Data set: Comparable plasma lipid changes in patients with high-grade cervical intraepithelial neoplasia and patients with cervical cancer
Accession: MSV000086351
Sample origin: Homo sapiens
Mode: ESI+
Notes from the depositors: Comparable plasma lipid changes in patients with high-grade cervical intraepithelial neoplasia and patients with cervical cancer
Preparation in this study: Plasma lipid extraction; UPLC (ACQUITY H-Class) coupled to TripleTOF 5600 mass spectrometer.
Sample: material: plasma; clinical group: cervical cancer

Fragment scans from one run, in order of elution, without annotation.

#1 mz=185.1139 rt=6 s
mz:185.1142, int:999; mz:185.1103, int:685; mz:84.0847, int:160; mz:126.0884, int:160; mz:58.0683, int:103; mz:84.0795, int:103

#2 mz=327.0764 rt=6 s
mz:327.0779, int:999; mz:250.9953, int:183; mz:174.9950, int:166; mz:250.9998, int:166; mz:174.9894, int:137; mz:251.0043, int:122; mz:174.9857, int:105; mz:250.9886, int:61

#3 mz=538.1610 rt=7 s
mz:538.1619, int:999; mz:521.1401, int:201; mz:281.0494, int:152; mz:283.0497, int:98; mz:417.0348, int:98; mz:505.0934, int:98; mz:521.1144, int:98

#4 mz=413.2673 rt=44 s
mz:413.2720, int:999; mz:413.2663, int:722; mz:142.9370, int:109; mz:353.0044, int:109; mz:353.0336, int:109

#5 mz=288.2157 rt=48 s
mz:288.2172, int:999; mz:288.2124, int:655; mz:271.2684, int:228; mz:271.2638, int:197; mz:271.2568, int:142; mz:271.2731, int:86; mz:85.0292, int:55; mz:228.9222, int:55; mz:271.1916, int:55; mz:271.2475, int:55

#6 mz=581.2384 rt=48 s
mz:581.2371, int:999; mz:283.1045, int:150; mz:295.1060, int:150; mz:231.1487, int:48

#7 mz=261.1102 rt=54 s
mz:261.1073, int:999; mz:261.1141, int:720; mz:200.9721, int:69; mz:69.0306, int:34; mz:83.0576, int:34

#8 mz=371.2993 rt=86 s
mz:371.2945, int:999; mz:355.0593, int:89; mz:59.0618, int:44

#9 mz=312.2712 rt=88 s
mz:263.2394, int:999; mz:263.2325, int:835; mz:295.2608, int:835; mz:245.2266, int:508; mz:295.2560, int:508; mz:295.2681, int:508; mz:137.0909, int:328; mz:185.1582, int:328; mz:226.1534, int:328; mz:245.2155, int:328; mz:267.9181, int:164

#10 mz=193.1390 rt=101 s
mz:193.1407, int:999; mz:59.0489, int:322; mz:117.0912, int:322; mz:59.0543, int:193; mz:59.0587, int:193; mz:117.0867, int:129; mz:148.9225, int:129; mz:57.0478, int:64

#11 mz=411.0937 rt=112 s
mz:411.0897, int:999; mz:411.0983, int:664; mz:59.0588, int:93

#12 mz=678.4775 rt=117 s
mz:678.4738, int:999; mz:510.7768, int:93; mz:616.8680, int:93; mz:661.4432, int:93; mz:88.1144, int:47; mz:676.8958, int:47
